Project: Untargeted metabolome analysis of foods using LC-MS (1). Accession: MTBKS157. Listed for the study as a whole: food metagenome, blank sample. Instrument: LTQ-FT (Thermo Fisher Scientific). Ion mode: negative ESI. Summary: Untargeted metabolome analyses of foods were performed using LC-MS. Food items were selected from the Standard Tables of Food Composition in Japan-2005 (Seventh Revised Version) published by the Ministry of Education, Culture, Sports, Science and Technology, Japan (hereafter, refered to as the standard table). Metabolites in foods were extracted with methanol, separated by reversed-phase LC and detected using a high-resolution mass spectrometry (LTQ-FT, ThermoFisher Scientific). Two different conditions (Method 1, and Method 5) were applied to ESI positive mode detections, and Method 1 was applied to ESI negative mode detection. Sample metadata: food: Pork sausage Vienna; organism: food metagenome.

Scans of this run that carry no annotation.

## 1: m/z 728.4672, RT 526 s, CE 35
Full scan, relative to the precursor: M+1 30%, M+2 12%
697.221 15
689.983 26
682.842 10
682.177 14
675.713 100
673.800 9
669.174 56
656.107 11
640.783 27
623.157 6
582.749 21
578.805 7
574.562 5
542.639 5

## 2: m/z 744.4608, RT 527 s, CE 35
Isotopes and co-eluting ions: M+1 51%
727.405 14
726.596 47
701.735 27
700.520 10
699.139 5
697.912 39
668.174 8
654.095 12
583.893 100

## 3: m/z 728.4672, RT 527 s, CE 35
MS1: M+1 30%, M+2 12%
711.900 100
710.650 47
708.081 21
693.749 67
683.125 18
664.666 20
640.605 14
614.303 95
528.441 35
503.392 38
473.390 16
384.184 13

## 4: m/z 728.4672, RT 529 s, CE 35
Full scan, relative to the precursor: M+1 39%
710.967 12
702.281 45
701.504 12
700.685 100
697.483 10
683.946 9
682.717 12
672.876 11
666.441 17
661.794 10
657.906 20
612.649 4
453.876 7

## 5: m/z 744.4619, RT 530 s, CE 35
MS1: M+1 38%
727.323 100
726.664 56
725.993 59
722.611 30
707.730 62
702.000 20
698.939 17
698.041 25
688.569 16
674.911 30
646.088 13
634.358 11
625.870 40
460.030 41

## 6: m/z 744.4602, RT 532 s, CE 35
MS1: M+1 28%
726.893 30
723.772 77
711.707 38
702.797 59
701.226 18
697.677 100
664.500 77
609.178 17
452.343 80

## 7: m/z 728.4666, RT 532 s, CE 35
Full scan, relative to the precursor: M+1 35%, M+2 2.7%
711.663 11
710.737 100
709.894 11
708.670 17
692.989 6
684.722 26
683.822 86
682.784 52
673.556 11
641.738 35
636.987 9
582.599 22

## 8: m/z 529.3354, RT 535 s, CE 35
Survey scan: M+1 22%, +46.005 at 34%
512.437 9
511.719 10
505.956 12
494.087 5
485.303 3
460.945 1
455.390 4
424.388 100
356.037 8
300.063 5

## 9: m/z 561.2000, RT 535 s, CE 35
558.875 24
544.854 34
544.053 37
542.863 94
532.040 23
530.449 100
517.035 25
516.106 57
515.104 47
498.479 83
472.668 29
449.024 33
431.200 72
426.894 29

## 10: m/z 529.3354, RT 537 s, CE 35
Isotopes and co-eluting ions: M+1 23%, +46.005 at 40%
510.884 2
499.343 2
484.838 4
483.773 2
483.037 6
428.218 1
424.335 100
413.294 3

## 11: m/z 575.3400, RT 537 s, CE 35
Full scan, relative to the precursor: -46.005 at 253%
560.476 36
557.867 33
556.853 100
545.398 22
531.524 46
530.870 21
529.278 78
516.628 47
512.509 78
507.883 32
488.254 97
485.521 65
455.306 67
445.943 21

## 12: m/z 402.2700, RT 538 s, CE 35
385.282 9
384.303 100
305.270 22
181.976 18
181.096 15
128.077 21

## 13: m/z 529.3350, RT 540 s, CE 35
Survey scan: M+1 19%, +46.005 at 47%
511.555 5
499.708 1
485.568 2
484.755 3
483.836 5
483.064 14
469.353 3
466.885 1
461.351 1
454.968 1
440.857 2
424.381 100
383.302 2

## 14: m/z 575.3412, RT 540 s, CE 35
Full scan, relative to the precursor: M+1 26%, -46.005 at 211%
556.564 25
554.144 12
552.431 44
542.386 19
538.748 24
531.587 29
530.900 38
529.085 100
520.735 15
513.469 37
501.450 17
489.785 11
431.034 20
401.350 10

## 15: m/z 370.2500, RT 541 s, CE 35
352.672 6
352.069 22
340.214 19
326.201 43
323.961 31
307.247 3
242.208 67
240.819 4
237.017 6
150.131 2
145.024 100

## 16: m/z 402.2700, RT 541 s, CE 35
384.190 23
372.452 2
366.226 3
358.280 100
356.258 3
321.057 2
314.132 1
304.175 3
273.332 2
256.247 9
159.072 2
146.164 2
145.048 8
127.999 1

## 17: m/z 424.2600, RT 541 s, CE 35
407.368 64
406.233 65
380.341 23
377.844 12
355.336 14
353.322 58
313.976 16
311.287 26
278.221 24
239.277 24
198.971 18
153.814 34
146.106 25
144.996 100

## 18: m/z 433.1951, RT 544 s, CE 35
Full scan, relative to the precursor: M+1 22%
417.235 4
416.280 57
415.258 50
371.381 11
296.279 11
225.055 20
224.090 100
208.041 21
207.113 4
189.852 8
179.090 6
163.058 4
154.072 18
135.953 6

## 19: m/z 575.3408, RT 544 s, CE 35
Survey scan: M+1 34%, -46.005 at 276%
558.140 66
556.842 62
553.606 71
545.359 44
528.932 100
500.920 9
487.776 33
485.752 9
466.399 17
455.549 14
438.677 15
420.954 20
402.258 11
289.143 11

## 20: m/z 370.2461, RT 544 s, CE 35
360.921 49
353.100 52
341.921 23
326.291 100
324.387 15
323.774 50
314.172 15
291.058 15
282.046 14
277.954 13
242.207 72
198.189 32
169.959 15
144.995 39

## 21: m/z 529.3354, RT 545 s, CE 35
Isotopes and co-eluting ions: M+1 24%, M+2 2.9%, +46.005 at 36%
512.473 89
492.119 4
486.113 6
485.062 6
483.968 47
468.511 9
462.104 6
425.315 100
424.379 13
398.115 7
384.378 16
378.155 6
366.227 12
238.149 9

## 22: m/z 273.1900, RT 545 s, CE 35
259.011 4
255.041 5
230.077 2
229.250 100
226.987 6
218.027 1
180.793 1
145.101 46
144.002 2
129.052 1

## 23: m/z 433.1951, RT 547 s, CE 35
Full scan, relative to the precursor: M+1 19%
416.979 6
416.252 72
415.254 85
371.342 5
296.121 13
225.176 10
224.122 100
208.105 26
207.142 10
190.051 4
179.078 4
163.207 5
154.038 19
135.947 7

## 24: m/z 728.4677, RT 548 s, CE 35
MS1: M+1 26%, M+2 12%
710.542 100
709.203 7
704.760 15
702.089 14
699.001 19
682.310 14
674.106 15
656.733 7
654.963 6
638.756 11
636.507 12
612.473 3
507.695 11

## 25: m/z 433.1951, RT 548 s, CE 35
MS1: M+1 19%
418.185 6
417.246 48
416.243 100
415.310 43
387.886 6
297.312 5
296.163 8
225.105 28
224.143 85
208.202 17
190.058 6
155.135 9
153.961 18
135.888 6

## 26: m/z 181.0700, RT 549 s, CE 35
163.036 100
161.075 13
149.006 17
142.965 30
136.913 34
130.956 44
118.975 65
114.898 23
112.875 21
100.917 89
96.910 9
88.900 31
72.967 13
58.957 15

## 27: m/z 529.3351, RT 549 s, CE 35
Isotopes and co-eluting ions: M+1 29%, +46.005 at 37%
512.471 100
494.407 5
493.785 12
486.532 10
484.195 6
473.470 7
425.321 71
424.518 18
415.473 11
384.309 19
302.024 4
283.080 10
256.120 8
183.158 6

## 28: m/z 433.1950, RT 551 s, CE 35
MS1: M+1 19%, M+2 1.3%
416.299 77
415.223 89
371.299 8
362.349 6
296.169 7
225.188 13
224.102 100
208.044 34
207.169 11
206.176 7
190.015 4
163.135 5
154.100 27
136.015 11

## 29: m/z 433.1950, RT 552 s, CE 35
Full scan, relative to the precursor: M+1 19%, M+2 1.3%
417.307 39
416.248 90
415.245 53
387.990 6
296.193 7
225.042 37
224.176 100
208.958 6
208.037 34
207.148 8
155.167 5
154.049 18
137.092 7
136.090 6

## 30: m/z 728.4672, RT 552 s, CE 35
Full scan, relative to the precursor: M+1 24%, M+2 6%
710.110 69
692.303 39
690.435 58
684.243 54
682.750 40
644.526 31
626.400 50
623.337 78
612.641 100
566.454 58
459.448 84
381.200 27
370.777 81
242.967 100

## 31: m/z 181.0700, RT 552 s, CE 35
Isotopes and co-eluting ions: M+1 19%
163.069 92
161.073 11
142.986 9
136.893 19
130.980 21
127.035 6
118.999 50
114.892 10
112.968 25
100.966 100
96.953 4
88.957 54
72.958 9
70.927 15

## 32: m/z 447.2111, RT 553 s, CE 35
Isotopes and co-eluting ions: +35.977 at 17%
438.980 18
430.280 100
429.371 45
403.001 10
387.405 10
239.024 11
238.205 55
225.107 11
223.942 30
222.134 34
209.028 10
208.151 12
207.142 10
154.048 24

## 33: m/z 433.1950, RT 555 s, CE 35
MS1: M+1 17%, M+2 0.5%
417.282 48
416.207 84
415.247 46
372.298 11
297.125 8
296.365 11
225.102 42
224.103 100
209.147 9
208.015 32
207.111 15
190.128 8
154.033 19
135.883 8

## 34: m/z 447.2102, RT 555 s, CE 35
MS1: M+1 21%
431.196 12
430.237 100
428.514 6
401.383 8
297.268 6
239.300 7
238.224 50
224.280 14
222.150 38
208.122 6
178.875 8
167.993 14
164.029 17
153.900 9

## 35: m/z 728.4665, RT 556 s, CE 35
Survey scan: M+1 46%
710.320 59
690.289 51
684.552 100
682.319 28
644.111 22
639.844 14
638.652 17
637.699 7
619.695 28
587.710 35
569.161 44
487.465 21
471.451 41
346.194 7

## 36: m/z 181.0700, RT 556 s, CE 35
163.853 4
162.989 100
161.036 9
148.816 12
143.081 3
136.867 11
130.923 27
118.875 56
114.961 9
112.975 29
100.878 66
96.930 8
88.891 70
84.913 13

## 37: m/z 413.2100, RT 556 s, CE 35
394.886 8
391.934 6
369.021 12
367.257 100
329.060 5
316.856 12
267.963 2

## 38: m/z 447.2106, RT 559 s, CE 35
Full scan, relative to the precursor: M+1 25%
430.342 100
429.419 35
401.979 11
310.309 7
239.216 17
238.209 21
225.181 9
224.092 20
222.132 23
207.955 17
207.203 9
189.982 15
163.946 8
153.922 16

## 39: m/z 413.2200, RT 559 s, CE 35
404.932 5
394.784 1
376.873 10
375.007 3
369.092 8
368.303 1
367.228 100
324.839 10
304.080 4

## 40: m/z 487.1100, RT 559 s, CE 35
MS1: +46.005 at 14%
478.842 2
470.226 35
469.190 46
459.135 3
458.152 100
444.394 2
443.199 9
441.283 3
440.175 7
426.253 3
414.332 10
400.801 2
278.126 5
234.949 2

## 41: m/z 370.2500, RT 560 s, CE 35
353.346 33
352.214 11
326.184 9
323.814 15
313.176 4
297.314 1
282.064 3
280.816 5
242.155 30
223.210 3
145.043 100

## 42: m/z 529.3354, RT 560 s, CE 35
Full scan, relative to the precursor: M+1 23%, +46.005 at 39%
512.398 100
506.865 5
500.308 6
494.356 10
486.516 15
484.899 4
483.834 8
467.814 4
445.422 4
425.432 52
424.419 10
256.101 3
255.208 6
237.962 3

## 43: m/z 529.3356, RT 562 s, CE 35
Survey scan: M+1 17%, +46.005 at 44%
511.358 5
505.839 6
498.610 3
490.900 4
483.073 6
482.186 2
456.016 2
439.888 3
424.347 100
399.946 2
384.005 3
383.384 4
320.131 3
200.782 2

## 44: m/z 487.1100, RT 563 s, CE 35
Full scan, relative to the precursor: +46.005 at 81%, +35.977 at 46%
473.938 5
470.179 17
469.255 65
459.210 6
458.102 100
452.168 3
451.460 3
443.290 13
441.191 8
440.306 9
429.859 3
414.415 18
279.170 3
278.203 3

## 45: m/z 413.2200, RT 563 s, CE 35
398.151 2
396.049 1
367.204 100
350.966 1
310.819 1
308.355 4
255.254 2
200.924 3
152.944 2

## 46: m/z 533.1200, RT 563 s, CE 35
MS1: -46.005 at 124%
524.019 10
515.584 24
514.448 18
498.197 9
496.304 10
488.224 12
487.182 100
470.526 11
449.161 14
443.367 13
442.435 29
435.125 9
384.356 18
370.262 11

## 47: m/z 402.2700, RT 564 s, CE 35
384.371 35
366.275 3
358.368 100
356.824 5
356.187 3
335.203 3
314.024 7
304.165 2
301.779 3
273.202 5
256.258 4
216.208 2
211.118 2
145.142 8

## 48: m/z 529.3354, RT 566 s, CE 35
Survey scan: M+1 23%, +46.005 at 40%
513.195 6
512.174 6
510.436 1
493.149 4
491.120 2
484.391 4
483.246 12
469.417 9
449.171 2
433.010 2
424.365 100
336.879 1
319.336 2
241.203 2

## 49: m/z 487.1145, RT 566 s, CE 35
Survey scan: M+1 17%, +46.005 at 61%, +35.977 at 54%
470.203 37
469.070 87
459.185 14
458.166 100
443.268 12
441.170 12
440.071 10
430.090 5
426.060 5
416.467 5
414.147 10
398.678 3
396.336 4
278.217 6

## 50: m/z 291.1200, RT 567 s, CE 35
274.192 3
273.131 51
263.924 3
247.097 14
229.133 100
212.035 5
209.146 7
200.986 2
192.959 9
179.048 3
154.092 64
153.036 2
107.974 10
106.106 8

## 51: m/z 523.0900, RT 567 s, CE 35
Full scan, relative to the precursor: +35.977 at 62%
513.844 3
505.250 1
492.923 1
487.249 100
485.394 2
481.109 2
477.125 10
457.114 2
389.964 1
232.286 1

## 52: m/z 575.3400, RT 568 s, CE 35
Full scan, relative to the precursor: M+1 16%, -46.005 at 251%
558.277 31
556.555 48
544.637 28
543.013 52
540.194 30
539.224 95
531.451 24
530.321 23
528.824 53
501.700 33
487.291 52
485.304 23
483.902 35
482.782 100

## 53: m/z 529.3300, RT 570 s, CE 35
512.567 3
511.413 6
501.824 2
500.146 2
493.489 2
491.032 6
484.252 3
483.347 6
482.744 2
481.214 3
466.466 6
454.883 3
424.382 100
410.413 2

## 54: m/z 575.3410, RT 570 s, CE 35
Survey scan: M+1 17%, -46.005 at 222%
558.313 21
556.388 100
552.733 69
540.415 45
539.285 94
538.032 35
537.372 29
529.597 53
502.258 31
486.963 71
485.365 90
483.017 23
455.991 20
430.361 53

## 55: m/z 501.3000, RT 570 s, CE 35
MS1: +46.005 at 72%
483.225 43
478.780 12
477.510 8
472.513 20
471.863 25
469.375 8
455.323 100
442.447 8
433.478 14
398.272 17
341.239 13
270.207 29
256.049 35
238.015 19

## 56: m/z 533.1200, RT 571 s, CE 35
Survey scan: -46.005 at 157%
524.350 9
515.572 10
514.487 33
501.409 7
497.443 10
487.194 100
447.405 5
443.707 6
442.972 6
434.226 6
418.414 16
400.226 14
370.324 24
343.253 10

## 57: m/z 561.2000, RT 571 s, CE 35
543.425 11
542.707 25
542.073 30
531.362 6
524.966 100
523.244 48
516.105 5
515.440 8
506.703 4
497.428 9
489.186 3
487.447 18
473.196 8
471.390 7

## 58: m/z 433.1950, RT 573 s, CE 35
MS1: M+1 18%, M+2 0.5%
417.170 3
416.255 62
415.269 76
371.220 5
296.257 13
225.174 10
224.125 100
208.126 30
207.048 11
179.093 3
162.983 4
154.011 20
153.182 4
135.965 4

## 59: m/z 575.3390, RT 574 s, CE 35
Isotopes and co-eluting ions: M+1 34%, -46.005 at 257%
557.580 9
556.586 48
552.485 25
545.405 20
542.756 45
539.375 39
532.756 10
530.221 49
528.892 100
515.442 12
468.183 7
456.934 12
393.101 41
342.275 12

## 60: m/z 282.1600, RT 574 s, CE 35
264.951 4
264.139 68
253.724 2
238.126 48
235.890 22
220.265 45
203.159 6
154.172 3
152.123 1
145.111 100
137.927 3
136.078 5
